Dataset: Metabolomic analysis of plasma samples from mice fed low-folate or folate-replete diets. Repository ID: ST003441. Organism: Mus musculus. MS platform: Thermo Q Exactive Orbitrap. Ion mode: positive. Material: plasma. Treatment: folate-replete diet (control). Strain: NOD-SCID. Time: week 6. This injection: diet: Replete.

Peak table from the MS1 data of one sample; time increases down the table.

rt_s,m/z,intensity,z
158,251.037,3.4e5,-
158,168.138,2.5e5,-
158,74.060,2.1e5,-
158,176.071,1.8e5,-
158,794.603,1.6e5,-
159,168.123,7.9e5,-
159,76.039,7.7e5,-
159,238.087,2.6e5,-
159,149.060,1.3e5,-
159,218.085,1.2e5,-
160,115.075,1.5e5,-
160,165.010,1.5e5,-
160,88.039,1.5e5,-
160,165.028,1.4e5,-
161,132.102,6.6e5,-
161,212.106,3.4e5,-
161,238.112,2.7e5,-
161,135.107,2.2e5,-
161,280.137,1.8e5,-
161,150.121,1.5e5,-
161,131.090,1.4e5,-
161,190.098,1.3e5,-
161,429.271,8.9e4,-
162,221.036,5.6e5,-
162,258.070,5.5e5,-
162,171.138,1.8e5,-
164,195.039,1.7e5,-
164,73.066,1.1e5,-
164,225.123,1.0e5,-
165,87.175,2.0e5,-
165,310.310,9.4e4,-
165,132.044,9.2e4,-
166,100.076,7.4e5,-
166,240.061,6.0e5,-
166,155.107,4.6e5,-
166,127.039,3.4e5,-
166,223.033,2.0e5,-
166,131.070,2.0e5,-
166,164.038,1.4e5,-
166,244.227,1.1e5,-
167,202.188,6.6e5,-
167,193.042,5.3e5,-
167,203.178,4.2e5,-
167,109.101,2.6e5,-
167,85.076,2.4e5,-
167,202.212,1.3e5,-
167,86.096,1.3e5,-
167,199.108,1.2e5,-
168,85.065,3.8e5,-
168,123.117,2.5e5,-
168,836.544,2.2e5,-
168,83.049,1.9e5,-
168,73.076,1.8e5,-
168,814.686,1.7e5,-
168,202.163,1.6e5,-
168,173.137,1.5e5,-
168,137.071,1.2e5,-
168,277.199,1.1e5,-
168,126.091,9.9e4,-
170,162.076,9.6e5,-
170,102.091,8.6e5,-
170,91.054,4.5e5,-
170,257.149,3.5e5,-
170,205.090,2.4e5,-
170,136.100,1.6e5,-
170,185.092,1.4e5,-
170,123.964,1.2e5,-
170,774.595,1.1e5,-
170,211.169,1.1e5,-
170,143.082,1.0e5,-
170,213.160,9.3e4,-
171,116.071,5.6e5,-
171,226.069,5.1e5,-
171,160.097,4.8e5,-
171,211.108,1.5e5,-
171,452.108,1.3e5,-
171,875.787,1.3e5,-
171,236.073,1.2e5,-
171,137.096,1.1e5,-
171,420.332,1.0e5,-
172,158.045,9.1e5,-
172,181.097,5.1e5,-
172,85.065,3.6e5,-
172,212.086,2.9e5,-
172,87.511,2.3e5,-
172,186.076,2.0e5,-
172,171.102,1.4e5,-
172,146.060,1.3e5,-
172,92.601,8.7e4,-
173,203.178,4.4e5,-
173,202.105,4.1e5,-
173,207.124,3.3e5,-
173,202.254,2.9e5,-
173,89.618,1.7e5,-
173,794.604,1.1e5,-
173,92.638,1.1e5,-
173,401.247,1.1e5,-
173,139.076,1.0e5,-
174,212.013,1.5e5,-
174,139.050,1.4e5,-
174,271.166,1.2e5,-
175,245.095,1.0e6,-
175,204.187,6.2e5,-
175,217.107,5.8e5,-
175,130.065,5.5e5,-
175,175.087,4.8e5,-
175,167.107,2.2e5,-
175,246.187,2.0e5,-
175,139.087,1.7e5,-
175,178.107,1.3e5,-
175,184.133,1.2e5,-
175,208.108,9.2e4,-
177,212.084,2.8e5,-
177,173.081,2.3e5,-
177,877.802,1.5e5,-
177,163.075,1.3e5,-
177,816.082,1.3e5,-
177,186.149,1.2e5,-
177,79.021,7.7e4,-
178,206.175,4.2e5,-
178,123.091,3.0e5,-
178,237.123,1.7e5,-
178,412.209,1.6e5,-
178,87.175,1.6e5,-
178,249.185,1.5e5,-
178,91.075,1.4e5,-
178,139.112,1.2e5,-
178,371.316,1.0e5,-
178,864.577,9.9e4,-
178,101.071,9.3e4,-
179,124.052,7.5e5,-
179,422.097,7.1e5,1
179,402.212,4.8e5,-
179,251.102,3.8e5,-
179,123.092,3.8e5,-
179,123.020,3.6e5,-
179,208.154,2.5e5,-
179,204.069,2.2e5,-
179,314.180,2.2e5,-
179,123.049,2.1e5,-
179,264.123,1.9e5,-
179,283.165,1.4e5,-
179,92.601,1.2e5,-
179,212.179,1.1e5,-
179,251.000,1.0e5,-
180,235.119,6.8e5,-
180,127.050,4.9e5,-
180,144.066,4.1e5,-
180,80.049,3.5e5,-
180,155.082,1.8e5,-
180,164.082,1.6e5,-
180,804.738,1.3e5,-
181,90.066,1.5e5,-
181,265.118,1.3e5,-
181,129.066,1.1e5,-
183,187.126,4.9e5,-
183,177.066,3.1e5,-
183,200.084,2.5e5,-
183,192.069,2.2e5,-
183,79.041,2.1e5,-
183,92.639,1.9e5,-
183,424.094,1.8e5,-
183,92.676,1.2e5,-
183,744.552,1.1e5,-
183,934.461,9.7e4,-
184,190.050,7.1e5,-
184,303.199,1.4e5,-
184,768.552,1.1e5,-
184,830.567,1.1e5,-
184,212.128,9.2e4,-
185,212.105,2.7e5,-
185,135.107,1.9e5,-
185,149.096,1.0e5,-
186,150.058,4.2e5,-
186,220.108,1.9e5,-
186,97.040,1.3e5,-
186,175.048,1.3e5,-
186,135.055,1.1e5,-
186,137.096,8.2e4,-
187,141.010,1.1e6,1
187,621.062,4.6e5,-
187,235.080,2.4e5,-
187,253.128,2.3e5,-
187,370.354,2.0e5,-
187,173.117,1.5e5,-
187,143.082,1.4e5,-
187,269.089,1.4e5,-
187,90.066,1.4e5,-
187,271.319,1.2e5,-
187,92.120,7.7e4,-
189,621.313,3.6e5,2
189,157.170,3.2e5,-
189,205.097,2.6e5,-
189,84.508,2.4e5,-
189,159.092,2.4e5,-
189,225.110,1.9e5,-
189,251.097,1.8e5,-
189,239.175,1.7e5,-
189,380.173,1.3e5,-
189,151.112,1.1e5,-
189,170.081,9.4e4,-
190,86.060,6.9e5,-
190,188.071,4.2e5,-
190,224.055,2.7e5,-
190,92.083,1.7e5,-
190,152.107,1.5e5,-
190,179.104,1.1e5,-
191,201.102,4.6e5,-
191,229.097,2.6e5,-
191,840.733,2.5e5,3
191,140.034,1.5e5,-
191,138.055,1.4e5,-
191,656.322,1.4e5,-
191,166.144,1.4e5,-
191,87.175,1.2e5,-
191,157.097,1.1e5,-
191,116.115,1.1e5,-
191,768.587,1.1e5,-
191,167.034,7.7e4,-
191,277.199,7.6e4,-
192,154.086,6.4e5,-
192,192.087,4.1e5,-
192,188.128,3.5e5,-
192,112.076,2.0e5,-
192,198.112,1.6e5,-
192,84.620,1.2e5,-
192,92.676,1.2e5,-
192,417.114,1.1e5,-
192,139.112,9.7e4,-
193,430.095,1.9e5,-
193,136.062,1.9e5,-
193,272.185,1.7e5,-
193,843.403,1.7e5,-
193,126.055,1.6e5,-
193,154.045,1.2e5,-
193,174.055,9.2e4,-
193,774.596,8.8e4,-
194,104.071,6.0e5,-
194,142.123,4.8e5,-
194,124.112,3.2e5,-
194,228.232,2.7e5,-
194,229.119,1.4e5,-
194,135.081,1.2e5,-
194,156.077,1.2e5,-
194,180.102,8.5e4,-
196,103.955,3.7e5,-
196,84.508,2.4e5,-
196,202.050,1.9e5,-
196,153.091,1.8e5,-
196,123.964,1.7e5,-
196,864.575,9.4e4,-
196,186.113,8.0e4,-
197,128.071,6.6e5,-
197,369.175,1.7e5,-
197,87.511,1.5e5,-
197,76.039,1.3e5,-
197,90.066,1.3e5,-
197,898.783,9.5e4,-
197,351.165,8.2e4,-
198,391.157,2.3e5,-
198,815.632,1.6e5,-
199,212.105,3.0e5,-
199,634.340,2.8e5,1
199,135.107,2.4e5,-
199,125.096,1.8e5,-
199,193.143,1.2e5,-
199,147.984,1.1e5,-
200,131.090,5.1e5,-
200,842.735,3.3e5,-
200,148.043,2.0e5,-
202,270.315,4.8e5,-
202,934.460,1.4e5,-
202,184.170,1.4e5,-
202,253.118,1.3e5,-
202,199.108,1.1e5,-
202,190.086,9.0e4,-
202,158.045,8.8e4,-
202,225.123,7.6e4,-
203,242.223,1.8e5,-
203,244.154,1.8e5,-
203,282.191,8.8e4,-
204,146.081,2.6e5,-
204,178.053,2.0e5,-
204,135.096,2.0e5,-
204,212.015,1.6e5,-
204,89.618,1.3e5,-
204,830.085,1.2e5,-
204,170.081,8.5e4,-
205,369.351,5.5e5,-
205,167.082,4.2e5,-
205,842.401,3.3e5,-
205,110.071,2.9e5,-
205,140.082,2.2e5,-
205,97.076,2.1e5,-
205,122.071,2.1e5,-
205,109.076,1.2e5,-
205,270.053,1.0e5,-
205,744.553,9.6e4,-
205,414.095,8.4e4,-
206,135.107,2.3e5,-
206,149.071,2.2e5,-
206,101.071,1.9e5,-
206,190.071,1.4e5,-
206,87.511,1.4e5,-
206,123.117,1.3e5,-
206,375.114,1.2e5,-
206,204.123,1.2e5,-
206,331.002,9.3e4,-
206,82.065,7.7e4,-
206,120.056,7.6e4,-
208,160.133,1.1e6,-
208,192.168,6.3e5,-
208,209.129,1.4e5,-
208,242.284,1.3e5,-
208,212.109,1.3e5,-
208,90.066,1.1e5,-
208,153.132,9.0e4,-
208,401.247,9.0e4,-
208,911.978,8.6e4,-
208,393.289,8.4e4,-
208,213.160,7.7e4,-
209,212.087,3.7e5,-
209,287.160,1.3e5,-
209,279.134,1.1e5,-
209,251.000,9.3e4,-
210,88.076,1.1e6,-
210,112.087,1.1e6,-
210,126.103,7.4e5,-
210,114.128,4.6e5,-
210,137.082,2.0e5,-
210,128.082,1.9e5,-
210,172.072,1.6e5,-
210,178.108,1.3e5,-
210,367.159,1.2e5,-
210,81.045,8.9e4,-
210,269.150,8.9e4,-
210,163.098,8.3e4,-
210,167.034,7.8e4,-
211,185.092,9.2e5,1
211,233.092,5.4e5,1
211,195.077,5.3e5,-
211,127.039,4.1e5,-
211,263.102,2.9e5,-
211,269.095,2.3e5,-
211,84.508,2.2e5,-
211,331.150,1.9e5,-
211,840.398,1.8e5,-
211,92.082,1.4e5,-
211,181.134,1.3e5,-
211,161.137,1.3e5,-
211,271.166,1.0e5,-
211,215.103,9.3e4,-
211,92.676,9.1e4,-
211,87.063,8.6e4,-
211,273.144,7.9e4,-
212,453.239,2.3e5,2
212,112.051,2.2e5,-
212,211.144,1.7e5,-
212,128.953,1.4e5,-
212,234.084,1.1e5,-
212,89.618,1.1e5,-
212,220.182,8.6e4,-
212,167.107,8.3e4,-
212,152.082,8.0e4,-
212,285.084,7.7e4,-
214,156.063,3.4e5,-
214,336.193,8.4e4,-
215,286.103,2.5e5,-
215,120.044,2.0e5,-
215,281.149,1.4e5,-
215,804.068,1.2e5,-
215,263.139,1.1e5,-
215,113.035,1.1e5,-
215,371.315,1.1e5,-
215,84.620,8.9e4,-
216,377.145,3.0e5,-
216,212.106,2.5e5,-
216,141.004,1.9e5,-
216,109.032,1.1e5,-
216,155.082,8.9e4,-
216,251.047,8.3e4,-
216,452.321,7.9e4,-
216,169.086,7.9e4,-
216,168.102,7.6e4,-
217,154.061,6.0e5,-
217,621.564,3.8e5,-
217,233.113,1.9e5,-
217,92.083,1.4e5,-
217,843.404,1.1e5,-
217,175.148,8.8e4,-
217,165.102,8.7e4,-
217,139.112,8.7e4,-
217,196.080,8.4e4,-
217,173.081,7.7e4,-
218,121.040,4.0e5,-
218,142.086,3.5e5,-
218,113.071,2.5e5,-
218,205.118,2.2e5,-
218,240.102,1.6e5,-
218,161.096,9.8e4,-
